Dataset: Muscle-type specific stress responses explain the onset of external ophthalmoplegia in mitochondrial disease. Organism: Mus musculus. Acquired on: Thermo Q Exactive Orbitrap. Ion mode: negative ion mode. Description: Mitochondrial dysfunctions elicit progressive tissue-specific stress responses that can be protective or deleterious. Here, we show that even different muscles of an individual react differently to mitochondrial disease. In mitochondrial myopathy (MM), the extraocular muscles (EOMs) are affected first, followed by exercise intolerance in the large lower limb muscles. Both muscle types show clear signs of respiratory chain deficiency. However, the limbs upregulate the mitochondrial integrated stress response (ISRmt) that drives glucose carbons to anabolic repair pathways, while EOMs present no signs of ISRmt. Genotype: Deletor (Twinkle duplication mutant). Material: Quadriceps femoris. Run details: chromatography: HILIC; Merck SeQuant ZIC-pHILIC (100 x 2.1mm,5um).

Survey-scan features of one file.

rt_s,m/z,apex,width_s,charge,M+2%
386,190.010,4.8e5,14,-,-
386,220.119,3.1e5,16,-,-
387,90.028,5.5e6,8,-,-
387,189.088,4.6e5,15,-,-
387,142.996,4.6e5,26,-,-
387,99.007,3.1e5,19,-,-
389,202.109,1.1e6,19,-,-
390,103.041,3.5e6,6,-,-
390,150.017,1.8e6,10,-,-
390,158.119,8.9e5,19,-,-
390,89.003,8.9e5,31,-,-
390,551.206,2.7e5,15,-,-
391,160.098,1.6e6,17,-,-
391,358.093,6.3e5,15,-,-
391,204.088,5.9e5,20,-,-
391,286.091,4.4e5,19,-,-
391,217.083,3.9e5,12,-,-
391,183.028,2.7e5,9,-,-
392,348.092,1.3e6,22,-,-
392,147.066,5.6e5,17,-,-
393,264.109,1.3e6,15,-,-
394,359.085,4.5e5,9,-,-
394,96.970,3.5e5,13,-,-
395,357.090,4.2e6,20,-,-
395,178.041,2.8e6,15,-,-
395,60.990,2.2e6,7,-,-
395,235.082,5.8e5,15,-,-
395,308.073,4.4e5,21,-,-
395,307.085,4.1e5,8,-,-
395,182.049,3.8e5,16,-,-
395,202.033,2.6e5,15,-,-
397,379.071,6.1e5,16,-,-
397,60.022,3.7e5,21,-,-
398,60.998,1.6e6,16,-,-
398,200.942,2.4e5,12,-,-
399,213.078,1.7e5,6,-,-
400,59.014,3.4e6,27,-,-
400,85.030,5.3e5,53,-,-
401,100.986,5.7e6,10,-,-
401,195.045,6.4e5,14,-,-
402,201.113,1.6e6,15,-,-
404,204.913,1.0e6,21,-,-
404,100.054,8.7e5,9,-,-
404,244.906,2.5e5,15,-,-
405,289.141,3.9e5,39,-,-
406,115.040,2.0e5,9,-,-
407,139.051,6.9e5,12,-,-
407,60.011,4.8e5,21,-,-
408,227.202,4.2e5,51,-,-
408,145.984,3.8e5,21,-,-
408,245.139,2.7e5,9,-,-
409,89.028,7.3e5,8,-,-
411,143.046,1.6e6,13,-,-
411,89.048,5.1e5,9,-,-
412,100.986,5.9e6,17,-,-
412,146.046,4.0e6,5,-,-
412,178.072,1.9e6,14,-,-
412,100.041,5.9e5,10,-,-
413,126.020,4.4e5,9,-,-
413,144.030,2.8e5,10,-,-
413,102.057,2.1e5,21,-,-
414,116.072,1.1e6,17,-,-
414,91.668,1.7e5,12,-,-
415,146.046,6.9e6,5,1,-
415,74.025,3.2e5,8,-,-
416,60.981,1.8e6,6,-,-
416,297.157,9.5e5,15,-,-
416,61.056,4.0e5,41,-,-
418,237.125,4.5e5,45,-,-
419,119.035,1.8e6,10,-,-
419,116.036,3.3e5,8,-,-
419,87.045,2.7e5,12,-,-
420,124.991,3.9e6,5,-,-
421,329.048,8.2e5,20,-,-
422,61.006,8.6e6,21,-,-
422,115.040,2.3e5,8,-,-
423,61.005,3.9e6,6,-,-
425,124.992,6.6e6,9,-,-
425,157.013,6.8e5,21,-,-
425,345.022,6.3e5,22,-,-
425,126.987,3.3e5,10,-,-
425,192.023,2.7e5,7,-,-
426,557.138,1.3e6,13,1,-
426,268.070,8.0e5,14,-,-
426,101.061,3.5e5,67,-,-
426,373.038,3.0e5,10,-,-
426,233.078,2.9e5,14,-,-
427,351.056,2.2e6,19,-,-
427,129.019,1.5e6,49,-,-
427,189.041,9.1e5,12,-,-
427,209.024,5.8e5,12,-,-
428,535.154,4.3e6,12,1,-
428,289.056,2.9e6,17,1,-
428,305.030,2.1e6,19,-,-
428,89.022,9.0e5,34,-,-
428,573.111,8.5e5,13,-,-
428,367.030,5.4e5,19,-,-
428,307.066,4.4e5,15,-,-
428,803.239,3.9e5,7,-,-
428,357.105,3.8e5,14,-,-
